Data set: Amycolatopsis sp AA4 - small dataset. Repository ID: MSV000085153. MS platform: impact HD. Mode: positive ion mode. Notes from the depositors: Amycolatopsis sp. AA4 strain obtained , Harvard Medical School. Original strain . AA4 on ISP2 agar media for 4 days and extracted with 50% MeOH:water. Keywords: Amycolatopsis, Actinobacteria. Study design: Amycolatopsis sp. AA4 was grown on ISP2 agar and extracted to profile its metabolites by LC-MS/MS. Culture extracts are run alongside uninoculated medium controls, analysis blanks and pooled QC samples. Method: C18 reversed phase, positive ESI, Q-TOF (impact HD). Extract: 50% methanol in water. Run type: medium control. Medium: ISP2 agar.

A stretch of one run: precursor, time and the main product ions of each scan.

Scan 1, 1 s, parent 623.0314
strong (>30%): 540.0041 623.0317
medium (5-30%): 331.9441 351.9506 393.9621 413.9712 415.9681 455.9807 457.9800 475.9902 477.9854 541.0082 558.0150
weak (<5%): 289.9330

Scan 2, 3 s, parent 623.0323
strong (>30%): 540.0032 623.0314
medium (5-30%): 331.9448 351.9514 393.9641 413.9691 415.9662 455.9820 475.9892 477.9853 541.0096 558.0162
weak (<5%): 289.9314 457.9802

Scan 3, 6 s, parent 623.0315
strong (>30%): 540.0042 623.0311
medium (5-30%): 331.9454 393.9640 413.9702 415.9659 455.9820 475.9889 477.9856 541.0083 558.0146
weak (<5%): 289.9312 351.9501 457.9791

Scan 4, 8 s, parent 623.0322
strong (>30%): 540.0036 623.0327
medium (5-30%): 289.9316 331.9445 351.9529 393.9638 413.9702 415.9678 455.9836 475.9900 477.9866 541.0068 558.0141
weak (<5%): 457.9789

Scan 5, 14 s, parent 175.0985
strong (>30%): 70.0332
medium (5-30%): 72.0492 84.0507 116.0444 130.0732 175.0998
weak (<5%): 68.0192 71.0163 71.0362 97.0485 98.0322 112.0587 141.0434 158.0695

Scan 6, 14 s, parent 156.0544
strong (>30%): 83.0302 93.0154 110.0444
medium (5-30%): 81.0142 82.0220 95.0316
weak (<5%): 66.0001 111.0279 143.9733 156.0514

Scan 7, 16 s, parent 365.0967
strong (>30%): 365.0962
medium (5-30%): 203.0341 347.0851
weak (<5%): 118.0594 143.0117 185.0215 185.9956 187.0361 244.0681 305.0683 345.0795

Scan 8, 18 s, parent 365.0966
strong (>30%): 365.0956
medium (5-30%): 203.0336 347.0869
weak (<5%): 118.0599 140.0468 143.0070 185.0221 188.0150 200.0587 204.0016 244.0629 246.1379 247.1383 305.0722

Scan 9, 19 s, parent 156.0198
strong (>30%): 83.0297 93.0157 110.0444
medium (5-30%): 72.0494 81.0154 82.0216 85.0466 95.0328
weak (<5%): 70.0355 94.0196 111.0489 112.0250 112.0600 137.0476

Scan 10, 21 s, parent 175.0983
strong (>30%): 70.0328
medium (5-30%): 71.0366 72.0499 84.0148 84.0510 112.0480 113.0449 116.0436 130.0730 175.0966
weak (<5%): 97.0478 98.0331 158.0487 158.0677

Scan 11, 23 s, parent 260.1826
strong (>30%): 84.0508 86.0668 132.0776
medium (5-30%): 124.9751 184.0542
weak (<5%): 69.0372 84.0147 85.0539 87.0706 104.0795 129.0780 130.0255 130.0616 243.1560

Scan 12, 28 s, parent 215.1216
strong (>30%): 70.0332 72.0489 116.0445
medium (5-30%): 84.0513 125.0458
weak (<5%): 84.0144 86.0664 99.0638 110.0458 117.0479 127.0629 170.0568 195.0561 215.1221

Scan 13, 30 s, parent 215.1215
strong (>30%): 70.0330 72.0492 116.0445
medium (5-30%): 117.0482 125.0457
weak (<5%): 84.0121 84.0521 110.0439 120.0548 126.0652 127.0628 129.0772 169.0425 215.1247

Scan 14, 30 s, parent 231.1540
strong (>30%): 70.0332 86.0667 116.0446
medium (5-30%): 69.0379 72.0495 74.0292 84.0518 110.0445 132.0773 159.0472
weak (<5%): 87.0688 117.0470 158.0394 229.1373

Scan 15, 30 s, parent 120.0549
strong (>30%): 77.0076 91.0254 103.0265 105.0172
medium (5-30%): 92.0285 95.0206 102.0184 104.0302 118.0385 120.0549
weak (<5%): 65.0054 78.0107 93.0405 106.0204

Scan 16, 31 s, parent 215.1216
strong (>30%): 70.0333 72.0491 116.0444
medium (5-30%): 84.0505 125.0457
weak (<5%): 84.0132 86.0664 97.0485 99.0628 110.0452 117.0475 129.0767 130.0370 158.0377

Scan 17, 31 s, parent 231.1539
strong (>30%): 70.0333 86.0667 116.0444
medium (5-30%): 69.0382 72.0493 74.0286 84.0505 132.0775
weak (<5%): 87.0710 117.0480 120.0555 129.0768 158.0373 229.1384

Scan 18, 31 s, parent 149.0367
strong (>30%): 77.0077 103.0270
medium (5-30%): 79.0229 84.0144 84.0503 91.0267 93.0408 95.0211 104.0296 105.0173 120.0542
weak (<5%): 78.0114 92.0286 102.0208

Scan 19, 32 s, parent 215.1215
strong (>30%): 70.0332 72.0494 116.0444
medium (5-30%): 84.0501 125.0463
weak (<5%): 73.0520 86.0670 97.0475 100.0485 110.0443 117.0471 127.0605 129.0770 215.1216

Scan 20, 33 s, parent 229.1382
strong (>30%): 70.0331 86.0666 116.0444
medium (5-30%): 69.0380 72.0489 84.0152 84.0503 141.0792 164.0862 181.0780
weak (<5%): 110.0442 113.0820 129.0769 229.1375

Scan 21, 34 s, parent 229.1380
strong (>30%): 70.0331 86.0667 116.0444
medium (5-30%): 69.0386 72.0490 84.0140 84.0509 113.0810 141.0792 164.0843 181.0776
weak (<5%): 96.0533 110.0445 117.0466

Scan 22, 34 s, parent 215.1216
strong (>30%): 70.0329 72.0489 116.0448
medium (5-30%): 84.0506 125.0464
weak (<5%): 86.0667 95.0320 98.0684 99.0652 110.0427 117.0488 121.0374 132.0552 169.0406

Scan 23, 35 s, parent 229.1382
strong (>30%): 70.0332 86.0668 116.0448
medium (5-30%): 69.0382 72.0492 84.0140 84.0505 113.0810 117.0475 141.0794 164.0854 181.0770
weak (<5%): 87.0695 110.0447

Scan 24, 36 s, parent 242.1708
strong (>30%): 84.0508 113.0809 141.0789 152.1211 197.1465 225.1432
medium (5-30%): 85.0098 86.0671 112.0492 113.0081 129.0773 170.0839 226.1462 242.1713

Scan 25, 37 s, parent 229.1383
strong (>30%): 70.0333 86.0668 116.0445
medium (5-30%): 69.0378 72.0490 84.0149 84.0510 113.0813 117.0469 141.0786 181.0777
weak (<5%): 125.0452 164.0856 229.1369

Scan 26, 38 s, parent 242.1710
strong (>30%): 84.0509 113.0808 141.0788 152.1211 197.1464 225.1434
medium (5-30%): 85.0103 86.0666 112.0492 113.0083 169.0758 170.0843 226.1460 242.1716

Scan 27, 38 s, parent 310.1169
strong (>30%): 84.0507 110.0443 120.0550 129.0776 132.0567 136.0390 246.0974 264.1091 292.1044
medium (5-30%): 70.0330 86.0670 103.0265 130.0402 195.0937

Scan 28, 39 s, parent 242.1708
strong (>30%): 84.0509 113.0808 141.0787 152.1208 197.1464 225.1436
medium (5-30%): 85.0101 86.0669 112.0491 113.0078 169.0764 170.0842 226.1463 242.1722

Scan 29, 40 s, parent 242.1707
strong (>30%): 84.0508 113.0811 141.0786 152.1208 197.1464 225.1432
medium (5-30%): 85.0100 86.0665 112.0494 113.0086 129.0772 169.0763 170.0838 242.1708

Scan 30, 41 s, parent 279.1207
strong (>30%): 136.0515
medium (5-30%): 70.0329 84.0509 91.0251 116.0445 119.0230 120.0549 129.0780 137.0555 175.0662
weak (<5%): 92.0286 110.0436 200.0524 260.1329

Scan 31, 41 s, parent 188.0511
strong (>30%): 115.0280 118.0392 143.0496
medium (5-30%): 91.0251 116.0336 117.0318 119.0424 142.0418 144.0565 146.0370 155.0383 170.0396
weak (<5%): 128.0257 145.0604

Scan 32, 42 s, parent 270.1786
strong (>30%): 183.1295 211.1267
medium (5-30%): 86.0673 98.0318 110.0438 136.0377 138.1037 141.0787 166.1016 184.1330 212.1291 253.1505 270.1789
weak (<5%): 113.0805

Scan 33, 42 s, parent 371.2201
strong (>30%): 84.0510 86.0668 129.0413 129.0775 130.0619 147.0896 188.0510 197.1099 371.2207
medium (5-30%): 84.0145 110.0448 146.0368 187.0887 198.1117

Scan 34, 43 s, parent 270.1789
strong (>30%): 183.1296 211.1266
medium (5-30%): 86.0666 98.0318 113.0809 136.0380 138.1043 141.0788 166.1021 184.1326 212.1299 270.1787
weak (<5%): 120.0550 253.1509

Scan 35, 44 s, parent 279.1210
strong (>30%): 116.0442 136.0517
medium (5-30%): 70.0325 84.0508 91.0252 110.0438 119.0236 120.0548 129.0779 137.0549 172.0555 175.0664 200.0532
weak (<5%): 182.0391

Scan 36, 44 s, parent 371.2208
strong (>30%): 84.0509 86.0668 129.0775 130.0615 147.0895 188.0513 197.1098 371.2209
medium (5-30%): 84.0144 110.0445 129.0417 130.0250 146.0366 187.0881

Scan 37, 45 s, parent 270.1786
strong (>30%): 183.1295 211.1266
medium (5-30%): 86.0663 98.0319 113.0803 136.0379 138.1040 141.0788 166.1015 184.1325 212.1298 253.1509 270.1788
weak (<5%): 112.0599

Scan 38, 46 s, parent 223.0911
strong (>30%): 120.0551
medium (5-30%): 103.0263 108.0406 121.0578 158.0742 161.0859 166.0656 185.0627 186.0699
weak (<5%): 84.0511 107.0314 119.0471 131.0245 176.0863

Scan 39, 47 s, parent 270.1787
strong (>30%): 183.1296 211.1265
medium (5-30%): 98.0319 113.0814 136.0377 138.1037 141.0789 166.1017 184.1329 212.1294 270.1789
weak (<5%): 86.0666 110.0345 253.1512

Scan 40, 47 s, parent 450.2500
strong (>30%): 227.1228 330.2034
medium (5-30%): 112.0498 181.1138 188.0516 217.1126 229.1379 271.1570 288.1899 295.1645 313.1768 331.2057 337.1635 450.2505

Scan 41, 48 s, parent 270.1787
strong (>30%): 183.1294 211.1265
medium (5-30%): 86.0668 98.0319 113.0805 136.0383 138.1039 141.0789 166.1013 184.1333 212.1296 270.1788
weak (<5%): 120.0553 253.1516

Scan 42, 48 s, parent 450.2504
strong (>30%): 227.1229 330.2033 450.2506
medium (5-30%): 112.0510 181.1138 188.0511 217.1129 229.1379 271.1570 288.1907 295.1646 331.2064 337.1632 414.2273

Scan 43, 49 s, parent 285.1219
strong (>30%): 110.0445 120.0553 212.1007 285.1216
medium (5-30%): 70.0338 83.0297 84.0507 86.0665 93.0163 129.0779 166.0393 213.1041 257.1239 268.0941

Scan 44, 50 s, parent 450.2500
strong (>30%): 188.0511 227.1229 330.2033 450.2501
medium (5-30%): 112.0501 116.0449 129.0774 181.1136 217.1121 229.1382 271.1583 288.1896 295.1639 331.2051

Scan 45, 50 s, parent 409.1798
strong (>30%): 188.0513
medium (5-30%): 146.0369 189.0546 205.0791
weak (<5%): 118.0390 129.0775 132.0559 144.0573 147.0402 159.0699 166.0658 170.0393 206.0815 229.1027

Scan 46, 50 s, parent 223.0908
strong (>30%): 108.0412 120.0552 185.0628 186.0701
medium (5-30%): 103.0264 107.0323 121.0583 161.0860 166.0653 221.0423
weak (<5%): 84.0507 170.0505 187.0729 207.0948

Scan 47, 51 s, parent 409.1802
strong (>30%): 188.0513
medium (5-30%): 146.0369 189.0548 205.0791
weak (<5%): 118.0393 129.0781 132.0561 144.0575 147.0400 159.0696 166.0648 170.0393 190.0568 206.0818

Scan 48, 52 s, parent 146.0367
strong (>30%): 91.0251 117.0313 118.0387 143.0493 144.0565
medium (5-30%): 84.0518 89.0092 90.0171 92.0292 115.0278 116.0333 127.0304 128.0261
weak (<5%): 119.0420

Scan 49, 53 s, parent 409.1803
strong (>30%): 188.0513
medium (5-30%): 144.0574 146.0370 159.0702 189.0548 205.0792
weak (<5%): 118.0392 129.0776 132.0560 147.0403 166.0653 170.0389 206.0816 229.1015

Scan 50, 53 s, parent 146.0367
strong (>30%): 91.0252 117.0316 118.0390 143.0490 144.0561
medium (5-30%): 84.0515 89.0083 90.0164 92.0278 115.0279 116.0334 127.0292 142.0406
weak (<5%): 119.0429

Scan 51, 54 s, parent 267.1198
strong (>30%): 120.0548 136.0376 202.0804
medium (5-30%): 74.0291 84.0501 110.0441 121.0581 129.0771 166.0657 183.1302 190.0781 211.1267 220.0923 248.0878

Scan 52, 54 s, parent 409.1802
strong (>30%): 188.0514
medium (5-30%): 144.0579 146.0371 159.0698 189.0545 205.0792
weak (<5%): 118.0388 132.0563 147.0400 166.0651 170.0394 206.0825 212.0746 229.1018

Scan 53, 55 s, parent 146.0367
strong (>30%): 91.0249 117.0313 118.0390 143.0493 144.0571
medium (5-30%): 84.0515 89.0095 92.0287 115.0285 116.0319 119.0420 127.0285 128.0266 142.0418

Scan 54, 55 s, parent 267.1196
strong (>30%): 120.0549 136.0378 202.0788
medium (5-30%): 74.0288 84.0508 110.0441 121.0589 129.0770 166.0650 190.0782 203.0837 211.1268 220.0918 248.0872

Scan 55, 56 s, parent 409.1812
strong (>30%): 188.0515
medium (5-30%): 144.0575 146.0370 159.0698 189.0545 205.0794
weak (<5%): 118.0394 141.0795 147.0405 166.0658 170.0387 183.0938 212.0746 229.1021

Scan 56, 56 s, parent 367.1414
strong (>30%): 144.0571 146.0371 156.0585 188.0517 229.0814
medium (5-30%): 129.0777 130.0406 132.0565 168.0597 183.0720 189.0549 258.0986 276.1099 332.1016

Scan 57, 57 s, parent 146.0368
strong (>30%): 91.0253 117.0319 118.0387 143.0498 144.0573
medium (5-30%): 84.0506 92.0296 115.0280 116.0299 128.0262 142.0427 146.0369
weak (<5%): 84.0147 90.0177

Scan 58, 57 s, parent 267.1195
strong (>30%): 120.0551 136.0379 202.0795
medium (5-30%): 74.0285 84.0504 110.0439 129.0783 166.0647 190.0779 203.0837 211.1275 220.0915 236.0862 248.0871

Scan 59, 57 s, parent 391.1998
strong (>30%): 230.1227 307.1533
medium (5-30%): 86.0668 116.0442 129.0776 150.0685 164.0861 194.0991 212.1110 216.1061 231.1261 248.1349 309.1690 355.1775

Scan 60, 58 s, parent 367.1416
strong (>30%): 144.0577 146.0369 156.0579 188.0512 229.0804
medium (5-30%): 110.0447 129.0775 130.0403 132.0565 168.0600 170.0392 183.0715 276.1082 332.1017
